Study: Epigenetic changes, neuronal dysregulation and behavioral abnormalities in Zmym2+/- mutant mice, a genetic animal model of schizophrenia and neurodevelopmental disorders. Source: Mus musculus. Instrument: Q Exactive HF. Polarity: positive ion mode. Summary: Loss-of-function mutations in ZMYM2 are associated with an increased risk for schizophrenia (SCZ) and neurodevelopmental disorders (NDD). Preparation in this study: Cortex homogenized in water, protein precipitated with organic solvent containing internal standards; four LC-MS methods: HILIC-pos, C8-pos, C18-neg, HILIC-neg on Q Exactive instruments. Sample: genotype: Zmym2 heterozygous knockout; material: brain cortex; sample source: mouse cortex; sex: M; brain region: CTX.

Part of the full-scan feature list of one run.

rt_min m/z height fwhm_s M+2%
6.07 274.274 3.6e7 3 1
6.08 144.982 3.6e6 4 -
6.12 130.159 7.2e6 1 -
6.12 144.982 4.3e6 2 -
6.13 126.022 2.1e7 1 -
6.13 112.051 5.9e6 1 -
6.14 126.022 1.3e8 1 4
6.15 130.159 5.3e7 3 -
6.16 126.022 2.8e8 2 -
6.16 131.163 3.8e6 1 -
6.18 128.018 1.8e7 2 -
6.19 126.022 4.0e8 1 -
6.19 124.087 7.6e6 2 -
6.19 126.022 4.1e8 2 5
6.20 251.037 9.8e7 5 9
6.20 108.011 4.3e6 2 -
6.21 376.051 7.6e6 5 13
6.21 148.004 5.2e6 5 -
6.21 501.066 1.5e7 5 -
6.21 626.080 1.1e7 4 20
6.23 126.022 4.4e8 3 -
6.23 144.982 4.3e6 1 -
6.24 126.022 2.9e8 1 -
6.25 124.087 1.7e7 4 -
6.25 526.293 1.2e7 4 5
6.25 214.090 8.2e6 4 -
6.25 127.026 6.4e6 3 -
6.27 144.982 8.3e6 2 -
6.27 146.980 3.8e6 6 -
6.27 502.293 8.3e6 3 4
6.27 148.004 4.8e6 4 -
6.28 144.982 8.3e6 2 -
6.30 137.046 3.8e6 5 -
6.30 203.053 2.8e7 2 2
6.32 126.022 5.7e7 2 -
6.32 203.053 3.7e7 2 1
6.32 124.087 2.4e7 4 -
6.32 214.090 8.2e6 2 -
6.33 482.324 1.0e7 3 4
6.34 124.087 2.5e7 2 -
6.36 124.087 2.6e7 2 -
6.36 214.090 8.2e6 3 -
6.37 126.022 2.3e7 2 -
6.40 124.087 2.8e7 1 -
6.41 124.087 2.9e7 2 -
6.41 101.071 3.7e6 1 -
6.43 101.071 4.5e6 2 -
6.44 101.071 4.6e6 1 -
6.44 214.090 7.3e6 4 -
6.46 101.071 5.2e6 1 -
6.47 124.087 3.2e7 2 -
6.48 101.071 5.1e6 2 -
6.49 124.087 2.9e7 1 -
6.49 126.022 8.5e6 1 -
6.49 101.071 5.0e6 1 -
6.49 214.090 7.1e6 6 -
6.50 124.087 3.1e7 2 -
6.50 126.022 8.5e6 1 -
6.52 124.087 2.9e7 4 -
6.53 101.071 5.1e6 2 -
6.54 101.071 5.4e6 3 -
6.55 126.022 5.7e6 3 -
6.55 101.071 5.0e6 1 -
6.58 124.087 2.2e7 3 -
6.62 114.066 4.7e6 2 -
6.64 114.066 1.8e7 1 -
6.65 114.066 2.6e7 2 -
6.67 782.568 8.1e7 4 13
6.67 114.066 2.4e7 1 -
6.67 214.090 4.5e6 1 -
6.69 214.090 4.6e6 4 -
6.69 786.599 2.7e7 4 -
6.70 788.614 6.2e7 3 12
6.70 114.066 9.0e6 2 -
6.70 124.087 7.7e6 2 -
6.74 84.508 6.7e6 3 -
6.76 760.583 2.2e8 5 18
6.76 84.509 4.6e6 1 -
6.76 758.568 9.5e6 6 -
6.76 84.508 6.5e6 2 -
6.76 84.508 6.7e6 2 -
6.78 746.605 4.6e6 5 11
6.79 732.554 2.3e7 6 -
6.80 733.557 9.4e6 6 -
6.80 81.618 3.9e6 5 -
6.82 734.569 2.1e8 6 11
6.82 81.617 6.1e6 4 -
6.82 214.090 4.4e6 5 -
6.83 124.087 9.1e6 2 -
6.84 174.137 9.0e6 1 -
6.84 706.537 2.1e7 4 10
6.85 166.086 1.6e7 1 -
6.85 124.087 1.4e7 3 -
6.87 174.137 2.8e7 1 1
6.87 166.086 2.1e7 3 1
6.87 120.081 4.0e6 4 -
6.87 128.131 3.7e6 1 -
6.87 214.090 7.0e6 4 -
6.87 756.550 4.1e6 5 -
6.88 128.131 4.3e6 2 -
